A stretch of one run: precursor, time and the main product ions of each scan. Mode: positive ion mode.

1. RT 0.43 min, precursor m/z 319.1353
> 129.101 ... 5
> 130.049 ... 5
> 171.063 ... 6
> 201.073 ... 12
> 228.134 ... 5
> 273.129 ... 5
> 317.124 ... 8
> 317.172 ... 5
> 319.134 ... 100

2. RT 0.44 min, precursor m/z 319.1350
> 86.099 ... 14
> 130.047 ... 8
> 130.085 ... 8
> 143.118 ... 7
> 157.131 ... 10
> 158.088 ... 5
> 171.059 ... 8
> 178.067 ... 7
> 201.073 ... 8
> 202.091 ... 5
> 317.124 ... 5
> 317.146 ... 6
> 317.175 ... 7
> 319.135 ... 100

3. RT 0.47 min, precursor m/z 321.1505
> 136.037 ... 2
> 175.118 ... 2
> 201.076 ... 3
> 319.135 ... 51
> 321.150 ... 100

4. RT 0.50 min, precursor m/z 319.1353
> 84.045 ... 2
> 86.097 ... 5
> 143.121 ... 3
> 157.133 ... 3
> 160.075 ... 2
> 171.148 ... 2
> 173.130 ... 3
> 201.071 ... 7
> 317.169 ... 2
> 319.135 ... 100

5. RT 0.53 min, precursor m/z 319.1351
> 84.082 ... 3
> 86.097 ... 9
> 101.057 ... 3
> 138.091 ... 6
> 173.126 ... 3
> 174.112 ... 4
> 201.071 ... 6
> 319.135 ... 100

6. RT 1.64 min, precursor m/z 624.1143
> 393.969 ... 2
> 455.987 ... 2
> 475.992 ... 2
> 477.987 ... 4
> 540.005 ... 10
> 558.016 ... 4
> 622.029 ... 100

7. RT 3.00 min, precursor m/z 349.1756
> 149.070 ... 10
> 249.121 ... 52
> 250.122 ... 4
> 349.175 ... 100

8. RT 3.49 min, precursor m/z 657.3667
> 654.334 ... 5
> 657.365 ... 100

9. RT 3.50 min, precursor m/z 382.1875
> 120.082 ... 41
> 180.099 ... 31
> 227.052 ... 18
> 245.069 ... 21
> 379.686 ... 28
> 382.190 ... 100

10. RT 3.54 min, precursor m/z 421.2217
> 159.087 ... 14
> 263.080 ... 13
> 279.078 ... 12
> 293.078 ... 9
> 305.156 ... 11
> 307.106 ... 9
> 393.211 ... 12
> 401.157 ... 16
> 418.217 ... 24
> 418.718 ... 43
> 419.166 ... 34
> 419.211 ... 16
> 421.222 ... 100

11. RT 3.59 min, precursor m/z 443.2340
> 120.077 ... 5
> 136.075 ... 12
> 180.097 ... 6
> 207.053 ... 5
> 233.067 ... 5
> 261.133 ... 5
> 287.144 ... 4
> 317.152 ... 5
> 349.180 ... 6
> 393.213 ... 10
> 418.718 ... 5
> 437.236 ... 5
> 440.227 ... 47
> 440.729 ... 21
> 441.233 ... 12
> 443.235 ... 100

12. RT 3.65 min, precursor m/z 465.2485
> 89.060 ... 6
> 207.052 ... 5
> 305.157 ... 8
> 385.039 ... 5
> 393.208 ... 8
> 405.055 ... 5
> 437.233 ... 5
> 440.222 ... 8
> 446.320 ... 5
> 449.240 ... 8
> 462.239 ... 58
> 462.741 ... 40
> 463.240 ... 14
> 465.247 ... 100

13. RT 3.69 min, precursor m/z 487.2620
> 86.097 ... 5
> 126.091 ... 4
> 180.075 ... 5
> 180.101 ... 12
> 194.081 ... 6
> 198.084 ... 5
> 215.138 ... 4
> 233.070 ... 5
> 251.078 ... 4
> 277.096 ... 4
> 303.169 ... 4
> 305.156 ... 5
> 349.181 ... 4
> 405.207 ... 5
> 437.238 ... 6
> 449.226 ... 4
> 462.247 ... 5
> 481.266 ... 4
> 484.254 ... 33
> 484.754 ... 31
> 485.251 ... 13
> 487.262 ... 100

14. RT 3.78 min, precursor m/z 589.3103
> 89.061 ... 9
> 133.084 ... 9
> 155.074 ... 6
> 180.104 ... 5
> 393.207 ... 3
> 437.237 ... 5
> 463.254 ... 3
> 558.022 ... 7
> 586.308 ... 28
> 586.805 ... 23
> 587.311 ... 16
> 589.310 ... 100

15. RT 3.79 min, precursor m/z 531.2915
> 136.071 ... 5
> 180.101 ... 10
> 210.113 ... 4
> 288.120 ... 6
> 387.193 ... 24
> 388.198 ... 6
> 405.205 ... 5
> 406.201 ... 6
> 437.236 ... 4
> 481.262 ... 4
> 528.277 ... 24
> 528.778 ... 15
> 529.283 ... 12
> 531.289 ... 100

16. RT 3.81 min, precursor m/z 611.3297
> 89.062 ... 3
> 111.043 ... 2
> 133.086 ... 3
> 166.082 ... 3
> 180.102 ... 5
> 305.156 ... 2
> 345.182 ... 7
> 349.178 ... 3
> 393.214 ... 3
> 437.242 ... 4
> 438.231 ... 2
> 470.264 ... 7
> 481.268 ... 2
> 486.261 ... 8
> 487.261 ... 2
> 586.307 ... 2
> 608.317 ... 25
> 608.817 ... 18
> 609.320 ... 12
> 609.819 ... 2
> 611.327 ... 100

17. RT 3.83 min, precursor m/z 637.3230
> 343.164 ... 39
> 344.172 ... 100
> 345.174 ... 22
> 346.177 ... 2
> 468.249 ... 3
> 469.256 ... 20
> 470.260 ... 6
> 512.238 ... 13
> 513.242 ... 4
> 633.839 ... 6
> 634.343 ... 6
> 634.845 ... 3
> 637.323 ... 42

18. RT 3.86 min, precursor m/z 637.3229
> 180.102 ... 2
> 299.175 ... 2
> 343.163 ... 34
> 344.172 ... 100
> 345.174 ... 17
> 346.179 ... 3
> 468.245 ... 3
> 469.258 ... 19
> 470.258 ... 6
> 512.239 ... 14
> 513.241 ... 5
> 633.838 ... 10
> 634.339 ... 9
> 634.852 ... 4
> 635.311 ... 2
> 637.322 ... 40

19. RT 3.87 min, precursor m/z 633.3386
> 89.059 ... 15
> 120.080 ... 4
> 133.085 ... 19
> 137.059 ... 7
> 177.103 ... 6
> 180.097 ... 5
> 195.120 ... 6
> 299.175 ... 5
> 333.064 ... 5
> 343.164 ... 44
> 344.171 ... 100
> 345.173 ... 6
> 469.256 ... 20
> 512.240 ... 18
> 608.319 ... 4
> 630.322 ... 20
> 630.831 ... 21
> 631.333 ... 13
> 633.340 ... 76

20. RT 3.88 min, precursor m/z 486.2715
> 182.090 ... 3
> 196.109 ... 2
> 301.165 ... 2
> 343.177 ... 8
> 344.179 ... 2
> 345.144 ... 2
> 360.181 ... 2
> 361.186 ... 100
> 362.188 ... 27
> 363.189 ... 4
> 486.269 ... 28

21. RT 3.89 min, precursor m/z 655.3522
> 89.060 ... 4
> 133.085 ... 8
> 177.110 ... 4
> 180.102 ... 3
> 251.081 ... 2
> 261.126 ... 3
> 349.183 ... 2
> 393.210 ... 3
> 437.233 ... 3
> 481.251 ... 3
> 525.287 ... 2
> 652.342 ... 29
> 652.842 ... 17
> 653.345 ... 9
> 653.851 ... 3
> 655.350 ... 100

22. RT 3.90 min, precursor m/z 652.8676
> 89.060 ... 35
> 111.043 ... 35
> 133.085 ... 100
> 177.112 ... 27
> 180.099 ... 26
> 199.094 ... 21
> 287.143 ... 19
> 305.151 ... 20
> 569.312 ... 19

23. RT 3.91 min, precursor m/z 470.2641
> 124.075 ... 3
> 126.090 ... 6
> 150.090 ... 2
> 152.072 ... 4
> 156.074 ... 4
> 166.085 ... 15
> 178.085 ... 6
> 180.102 ... 11
> 181.105 ... 3
> 271.146 ... 4
> 272.153 ... 7
> 285.160 ... 13
> 286.170 ... 3
> 327.167 ... 3
> 343.162 ... 9
> 344.172 ... 57
> 345.179 ... 100
> 346.182 ... 22
> 347.184 ... 4
> 468.251 ... 13
> 468.310 ... 5
> 470.264 ... 42

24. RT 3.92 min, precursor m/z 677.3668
> 133.085 ... 7
> 177.108 ... 2
> 180.103 ... 3
> 305.152 ... 2
> 375.201 ... 2
> 377.135 ... 7
> 393.208 ... 4
> 437.236 ... 3
> 477.227 ... 2
> 481.260 ... 3
> 525.285 ... 2
> 674.358 ... 23
> 674.859 ... 21
> 675.360 ... 11
> 675.866 ... 3
> 677.365 ... 100

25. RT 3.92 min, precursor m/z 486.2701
> 120.082 ... 5
> 126.088 ... 7
> 180.098 ... 14
> 196.107 ... 23
> 343.171 ... 10
> 345.144 ... 5
> 359.195 ... 23
> 360.200 ... 10
> 361.185 ... 100
> 362.184 ... 23
> 363.191 ... 7
> 428.226 ... 6
> 484.279 ... 13
> 486.274 ... 24

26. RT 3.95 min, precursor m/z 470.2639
> 126.091 ... 5
> 166.085 ... 7
> 180.100 ... 3
> 272.149 ... 3
> 285.158 ... 4
> 303.169 ... 2
> 344.172 ... 7
> 345.180 ... 100
> 346.183 ... 24
> 347.186 ... 3
> 470.265 ... 57

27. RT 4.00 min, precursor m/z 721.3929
> 89.060 ... 4
> 111.043 ... 3
> 133.083 ... 15
> 177.110 ... 4
> 180.103 ... 5
> 243.123 ... 4
> 437.234 ... 5
> 463.251 ... 4
> 718.384 ... 17
> 718.885 ... 14
> 719.384 ... 6
> 721.392 ... 100

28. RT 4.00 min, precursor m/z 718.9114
> 89.058 ... 73
> 113.060 ... 34
> 133.084 ... 89
> 134.090 ... 37
> 180.104 ... 100
> 332.186 ... 39

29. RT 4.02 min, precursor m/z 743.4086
> 89.057 ... 3
> 133.085 ... 11
> 177.112 ... 3
> 180.101 ... 5
> 349.179 ... 4
> 393.211 ... 4
> 437.238 ... 5
> 525.291 ... 3
> 569.317 ... 3
> 740.394 ... 19
> 740.894 ... 15
> 741.406 ... 9
> 741.891 ... 5
> 743.403 ... 100

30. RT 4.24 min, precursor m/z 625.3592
> 393.969 ... 3
> 455.986 ... 3
> 468.247 ... 3
> 475.993 ... 3
> 477.988 ... 5
> 540.006 ... 11
> 541.008 ... 2
> 558.016 ... 5
> 622.029 ... 100
> 623.032 ... 24

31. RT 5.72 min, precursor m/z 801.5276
> 411.250 ... 100
> 412.254 ... 27
> 413.265 ... 30
> 414.267 ... 8

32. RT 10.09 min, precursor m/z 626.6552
> 125.990 ... 3
> 190.901 ... 11
> 245.932 ... 3
> 393.964 ... 5
> 394.976 ... 3
> 413.983 ... 4
> 415.978 ... 3
> 457.983 ... 3
> 477.001 ... 4
> 477.987 ... 4
> 478.995 ... 9
> 540.009 ... 6
> 541.007 ... 19
> 542.011 ... 9
> 558.022 ... 4
> 559.012 ... 9
> 560.017 ... 3
> 622.032 ... 8
> 622.953 ... 4
> 623.033 ... 100
> 624.036 ... 79
> 625.039 ... 13

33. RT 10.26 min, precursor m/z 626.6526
> 190.900 ... 6
> 247.929 ... 2
> 289.940 ... 2
> 352.941 ... 2
> 393.971 ... 4
> 414.993 ... 2
> 415.979 ... 2
> 455.983 ... 2
> 456.996 ... 3
> 457.989 ... 4
> 477.003 ... 4
> 477.990 ... 6
> 478.988 ... 6
> 540.007 ... 6
> 541.006 ... 19
> 542.012 ... 7
> 559.019 ... 7
> 560.015 ... 4
> 622.024 ... 3
> 623.033 ... 100
> 624.035 ... 78
> 625.036 ... 7

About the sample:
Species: Homo sapiens
MS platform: impact
Study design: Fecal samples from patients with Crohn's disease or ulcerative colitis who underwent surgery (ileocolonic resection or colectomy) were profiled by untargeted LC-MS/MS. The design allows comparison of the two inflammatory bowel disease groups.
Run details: clinical group: Crohn's disease; treatment: surgery (ileocolonic resection or colectomy); material: feces
Project: SEED Grants - IBD Fecal
Accession: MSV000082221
